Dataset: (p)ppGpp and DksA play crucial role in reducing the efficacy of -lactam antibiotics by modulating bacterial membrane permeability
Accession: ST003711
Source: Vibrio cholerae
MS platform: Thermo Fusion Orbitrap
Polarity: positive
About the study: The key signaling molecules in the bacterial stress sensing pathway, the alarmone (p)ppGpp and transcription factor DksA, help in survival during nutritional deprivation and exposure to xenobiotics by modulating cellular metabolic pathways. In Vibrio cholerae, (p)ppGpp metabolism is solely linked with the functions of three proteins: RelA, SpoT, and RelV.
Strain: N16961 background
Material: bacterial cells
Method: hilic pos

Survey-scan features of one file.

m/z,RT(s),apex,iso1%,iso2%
276.108,360,4.3e4,-,-
94.065,360,3.6e4,-,-
380.112,360,2.7e4,-,-
439.017,360,2.3e4,-,-
358.197,360,1.5e4,-,-
344.091,360,1.4e4,-,-
376.102,360,1.2e4,-,-
236.149,360,1.2e4,-,-
190.107,360,1.2e4,-,-
361.172,360,1.1e4,-,-
195.113,360,9.9e3,-,-
320.145,360,8.2e3,-,-
193.082,360,7.6e3,-,-
668.027,362,6.8e4,-,-
719.309,362,6.8e4,-,-
625.116,362,6.8e4,-,-
630.071,362,5.4e4,-,-
333.061,362,5.2e4,-,-
480.114,362,4.9e4,-,-
192.024,362,3.9e4,-,-
245.954,362,3.7e4,-,-
469.277,362,3.4e4,36,-
409.985,362,3.4e4,-,-
757.265,362,3.3e4,-,-
375.115,362,3.1e4,-,-
923.712,362,2.9e4,-,-
599.998,362,2.9e4,-,-
923.461,362,2.8e4,-,-
373.024,362,2.7e4,-,-
395.005,362,2.6e4,-,-
598.035,362,2.6e4,-,-
394.011,362,2.6e4,-,-
518.070,362,2.5e4,-,-
148.077,362,2.4e4,-,-
288.155,362,2.3e4,-,-
372.029,362,1.6e4,-,-
227.114,362,1.6e4,-,-
413.143,362,9.2e3,-,-
525.183,364,5.9e4,-,-
457.112,364,5.6e4,-,-
148.082,364,5.5e4,-,-
359.265,364,5.4e4,-,-
148.038,364,5.4e4,-,-
346.047,364,5.3e4,-,-
285.085,364,5.0e4,-,-
327.107,364,4.4e4,-,-
131.034,364,4.4e4,-,-
148.044,364,3.8e4,-,-
227.034,364,3.6e4,-,-
313.091,364,3.3e4,-,-
242.054,364,2.5e4,-,-
328.091,364,2.1e4,-,-
344.157,364,1.8e4,-,-
286.080,364,1.8e4,-,-
177.087,364,1.4e4,-,-
199.157,364,1.4e4,-,-
274.140,364,1.2e4,-,-
289.151,364,1.2e4,-,-
267.134,364,1.1e4,-,-
148.167,364,1.1e4,-,-
172.153,364,9.8e3,-,-
194.139,364,8.1e3,-,-
295.114,365,5.3e4,-,-
212.842,365,5.0e4,-,-
343.922,365,3.9e4,-,-
662.913,365,3.9e4,70,-
344.182,365,3.6e4,-,-
290.135,365,3.5e4,-,-
359.895,365,3.4e4,-,-
384.188,365,2.9e4,-,-
192.159,365,2.7e4,-,-
257.053,365,2.1e4,-,-
258.145,365,1.8e4,-,-
85.029,365,1.8e4,-,-
370.112,365,1.6e4,-,-
134.081,365,1.6e4,-,-
307.044,365,1.5e4,-,-
241.011,365,1.5e4,-,-
299.075,365,1.5e4,-,-
322.055,365,1.3e4,-,-
316.150,365,1.2e4,-,-
117.066,365,1.2e4,-,-
415.952,365,1.1e4,-,-
346.161,365,8.0e3,-,-
714.115,367,6.8e4,-,-
300.059,367,6.7e4,-,-
605.018,367,5.4e4,-,-
405.010,367,5.2e4,-,-
918.146,367,4.7e4,-,-
476.188,367,4.5e4,-,-
147.583,367,3.9e4,-,-
148.540,367,3.8e4,-,-
262.103,367,3.4e4,-,-
315.109,367,2.9e4,-,-
157.061,367,2.9e4,-,-
146.081,367,2.8e4,-,-
132.077,367,2.8e4,-,-
422.036,367,2.6e4,-,-
846.313,367,2.4e4,-,-
213.098,367,1.8e4,-,-
404.906,367,1.4e4,-,-
431.926,367,1.2e4,-,-
284.135,367,1.2e4,-,-
233.113,367,1.1e4,-,-
285.098,367,1.0e4,-,-
455.225,367,9.5e3,-,-
200.176,367,9.4e3,-,-
164.092,367,8.0e3,-,-
187.126,367,8.0e3,-,-
728.227,369,6.0e4,39,-
276.119,369,5.9e4,-,-
314.075,369,5.0e4,-,-
134.045,369,4.6e4,-,-
253.130,369,4.1e4,-,-
162.112,369,4.0e4,-,-
449.117,369,3.6e4,-,-
365.106,369,3.2e4,-,-
74.060,369,3.2e4,-,-
462.112,369,2.3e4,-,-
159.076,369,2.0e4,-,-
130.086,369,1.7e4,-,-
269.053,369,1.5e4,-,-
433.942,369,1.3e4,-,-
378.080,369,1.2e4,-,-
222.112,369,1.1e4,-,-
136.105,369,6.9e3,-,-
246.917,371,7.1e4,-,-
213.123,371,6.4e4,-,-
620.100,371,4.3e4,-,-
332.075,371,3.7e4,-,-
344.086,371,3.7e4,-,-
386.026,371,3.6e4,-,-
730.243,371,3.2e4,-,-
331.054,371,2.4e4,-,-
299.064,371,2.4e4,-,-
737.320,371,2.2e4,-,-
291.119,371,2.2e4,-,-
210.977,371,1.8e4,-,-
311.004,371,1.8e4,-,-
144.066,371,1.5e4,-,-
250.931,371,9.9e3,-,-
247.094,372,6.7e4,-,-
248.933,372,6.4e4,-,-
285.119,372,5.6e4,-,-
219.098,372,5.5e4,-,-
331.045,372,4.0e4,-,-
640.045,372,3.5e4,-,-
129.066,372,3.3e4,-,-
232.959,372,2.7e4,-,-
230.943,372,2.2e4,-,-
336.140,372,2.1e4,-,-
337.041,372,2.1e4,-,-
522.071,372,1.9e4,-,-
478.952,372,1.8e4,-,-
168.066,372,1.8e4,-,-
382.172,372,1.7e4,-,-
418.931,372,1.6e4,-,-
263.087,372,1.4e4,-,-
194.102,372,1.3e4,-,-
195.003,372,1.2e4,-,-
252.038,372,1.1e4,-,-
342.141,372,9.1e3,-,-
462.978,372,9.1e3,-,-
423.982,372,8.8e3,-,-
158.081,372,7.3e3,-,-
236.915,372,6.5e3,-,-
275.135,374,7.3e4,-,-
268.982,374,7.0e4,-,-
112.896,374,5.4e4,-,-
288.203,374,4.9e4,-,-
138.055,374,4.4e4,-,-
213.016,374,4.1e4,-,-
377.975,374,4.0e4,-,-
231.026,374,3.6e4,-,-
290.964,374,3.5e4,-,-
349.054,374,3.2e4,-,-
324.046,374,2.6e4,-,-
97.029,374,2.5e4,-,-
76.039,374,2.3e4,-,-
476.936,374,2.1e4,-,-
132.066,374,2.1e4,-,-
362.001,374,2.0e4,-,-
286.889,374,2.0e4,-,-
390.971,374,1.9e4,-,-
248.053,374,1.9e4,-,-
377.130,374,1.8e4,-,-
253.008,374,1.8e4,-,-
283.069,374,1.8e4,-,-
536.957,374,1.5e4,-,-
308.936,374,1.4e4,-,-
284.873,374,1.3e4,-,-
195.005,374,1.2e4,-,-
216.907,374,1.0e4,-,-
302.135,374,8.5e3,-,-
332.085,374,8.3e3,-,-
330.070,376,4.5e4,-,-
176.875,376,3.7e4,-,-
302.064,376,3.2e4,-,-
270.181,376,2.4e4,-,-
360.069,376,2.2e4,-,-
232.901,376,1.9e4,-,-
284.053,376,1.4e4,-,-
284.161,376,1.1e4,-,-
118.094,376,6.3e3,-,-
185.032,378,4.4e4,-,-
86.060,378,4.4e4,-,-
148.043,378,4.3e4,-,-
189.135,378,3.8e4,-,-
362.015,378,3.4e4,-,-
180.087,378,3.2e4,-,-
116.011,378,2.8e4,-,-
566.968,378,2.7e4,-,-
529.012,378,2.2e4,-,-
600.049,378,2.0e4,-,-
508.962,378,1.8e4,-,-
374.905,378,1.7e4,-,-
506.947,378,1.7e4,-,-
322.125,378,1.6e4,-,-
562.093,378,1.2e4,-,-
366.959,378,1.2e4,-,-
408.090,378,1.2e4,-,-
550.994,378,1.2e4,-,-
101.071,378,1.1e4,-,-
433.051,378,1.0e4,-,-
229.011,378,1.0e4,-,-
208.133,378,9.6e3,-,-
157.097,378,7.5e3,-,-
364.065,379,7.4e4,-,-
329.003,379,4.5e4,-,-
366.080,379,3.8e4,-,-
219.005,379,3.6e4,-,-
112.051,379,3.4e4,-,-
581.005,379,3.4e4,-,-
517.012,379,3.3e4,-,-
237.016,379,3.2e4,-,-
226.155,379,3.0e4,-,-
634.935,379,2.3e4,-,-
543.049,379,2.2e4,-,-
246.037,379,2.2e4,-,-
339.107,379,1.9e4,-,-
145.050,379,1.8e4,-,-
428.072,379,1.8e4,-,-
402.021,379,1.3e4,-,-
618.961,379,1.1e4,-,-
598.976,379,7.9e3,-,-
305.001,379,7.2e3,-,-
176.093,379,6.3e3,-,-
258.110,381,5.6e4,-,-
175.108,381,3.8e4,-,-
230.114,381,3.8e4,-,-
556.322,381,2.7e4,55,-
393.091,381,2.5e4,-,-
268.085,381,2.4e4,-,-
603.153,381,2.3e4,-,-
301.151,381,2.0e4,-,-
503.056,381,2.0e4,-,-
417.246,381,1.5e4,-,-
87.055,381,1.3e4,-,-
389.240,381,1.2e4,-,-
819.053,381,1.2e4,-,-
469.186,381,1.1e4,-,-
174.087,381,1.1e4,-,-
325.113,381,1.0e4,-,-
223.083,381,1.0e4,-,-
230.042,381,8.5e3,-,-
551.078,381,8.5e3,-,-
252.144,381,7.1e3,-,-
171.005,381,6.3e3,-,-
552.005,383,7.3e4,-,-
324.167,383,6.6e4,-,-
498.075,383,6.6e4,-,-
403.230,383,4.0e4,-,-
260.197,383,3.7e4,-,-
474.268,383,3.6e4,-,-
389.214,383,3.3e4,-,-
536.031,383,2.7e4,-,-
297.217,383,1.7e4,-,-
589.034,383,1.6e4,-,-
491.057,383,1.6e4,-,-
589.106,383,1.4e4,-,-
113.071,383,1.2e4,-,-
200.032,383,1.1e4,-,-
313.030,383,8.4e3,-,-
145.134,383,7.7e3,-,-
242.042,383,7.5e3,-,-
112.076,383,6.7e3,-,-
276.001,385,6.1e4,-,-
110.071,385,5.0e4,-,-
291.048,385,4.0e4,-,-
389.952,385,3.6e4,-,-
375.224,385,3.2e4,-,-
260.053,385,3.1e4,-,-
347.229,385,2.0e4,-,-
259.021,385,1.8e4,-,-
487.929,385,1.8e4,-,-
276.048,385,1.5e4,-,-
509.911,385,1.3e4,-,-
687.938,385,1.2e4,-,-
671.964,385,1.1e4,-,-
225.144,385,8.6e3,-,-
86.097,385,6.8e3,-,-
434.926,387,7.2e4,-,-
291.130,387,5.4e4,-,-
418.952,387,3.5e4,-,-
427.908,387,3.2e4,-,-
108.056,387,2.4e4,-,-
411.934,387,2.0e4,-,-
484.201,387,1.9e4,-,-
274.187,387,1.8e4,-,-
525.885,387,1.7e4,-,-
361.245,387,1.5e4,-,-
111.055,388,6.2e4,-,-
429.138,388,6.0e4,-,-
472.882,388,5.2e4,-,-
456.908,388,3.0e4,-,-
570.859,388,2.2e4,-,-
608.814,388,1.8e4,-,-
554.885,388,1.8e4,-,-
417.198,388,1.5e4,-,-
137.133,388,1.4e4,-,-
272.873,388,1.4e4,-,-
246.079,388,1.3e4,-,-
392.832,388,1.2e4,-,-
467.094,388,1.2e4,-,-
194.033,388,1.0e4,-,-
474.880,388,9.4e3,-,-
706.792,388,9.0e3,-,-
668.835,388,6.8e3,-,-
179.064,388,5.6e3,-,-
427.095,390,6.4e4,-,-
312.827,390,3.4e4,-,-
544.739,390,2.7e4,-,-
566.721,390,1.8e4,-,-
528.765,390,1.8e4,-,-
408.806,390,1.6e4,-,-
506.783,390,1.6e4,-,-
592.841,390,1.6e4,-,-
256.899,390,1.6e4,-,-
465.051,390,1.5e4,-,-
582.694,390,1.4e4,-,-
296.853,390,1.4e4,-,-
525.260,390,1.1e4,-,-
410.881,390,8.3e3,-,-
337.314,390,8.0e3,-,-
394.908,390,6.8e3,-,-
550.746,390,6.8e3,-,-
108.081,390,6.3e3,-,-
176.894,392,4.9e4,-,-
416.915,392,4.9e4,-,-
446.762,392,4.1e4,-,-
430.788,392,3.9e4,-,-
264.090,392,3.2e4,-,-
358.101,392,3.0e4,-,-
384.761,392,2.6e4,-,-
278.881,392,2.2e4,-,-
400.941,392,2.1e4,-,-
414.814,392,1.9e4,-,-
484.717,392,1.5e4,-,-
142.948,392,1.4e4,-,-
116.017,392,1.0e4,-,-
217.107,392,1.0e4,-,-
215.125,392,9.2e3,-,-
542.676,392,9.0e3,-,-
139.123,392,8.0e3,-,-
123.092,392,7.9e3,-,-
160.920,392,6.3e3,-,-
118.123,392,6.1e3,-,-
442.871,392,5.9e3,-,-
512.791,392,5.9e3,-,-
282.279,392,5.7e3,-,-
214.850,394,3.8e4,-,-
332.811,394,2.7e4,-,-
468.744,394,1.9e4,-,-
386.759,394,1.3e4,-,-
448.760,394,1.1e4,-,-
546.814,394,8.3e3,-,-
418.913,394,7.7e3,-,-
452.770,394,7.3e3,-,-
101.096,394,6.8e3,-,-
309.227,394,6.0e3,-,-
536.874,394,6.0e3,-,-
136.076,394,5.7e3,-,-
392.767,394,5.5e3,-,-
406.743,395,2.6e4,-,-
368.787,395,2.4e4,-,-
454.871,395,2.3e4,-,-
422.717,395,2.1e4,-,-
306.787,395,1.8e4,-,-
438.897,395,1.5e4,-,-
390.769,395,1.3e4,-,-
424.715,395,1.3e4,-,-
316.837,395,1.1e4,-,-
352.814,395,1.0e4,-,-
275.848,395,9.8e3,-,-
482.673,395,9.4e3,-,-
205.086,395,9.0e3,-,-
432.786,395,8.0e3,-,-
496.650,395,7.5e3,-,-
368.834,395,6.9e3,-,-
334.303,395,6.4e3,-,-
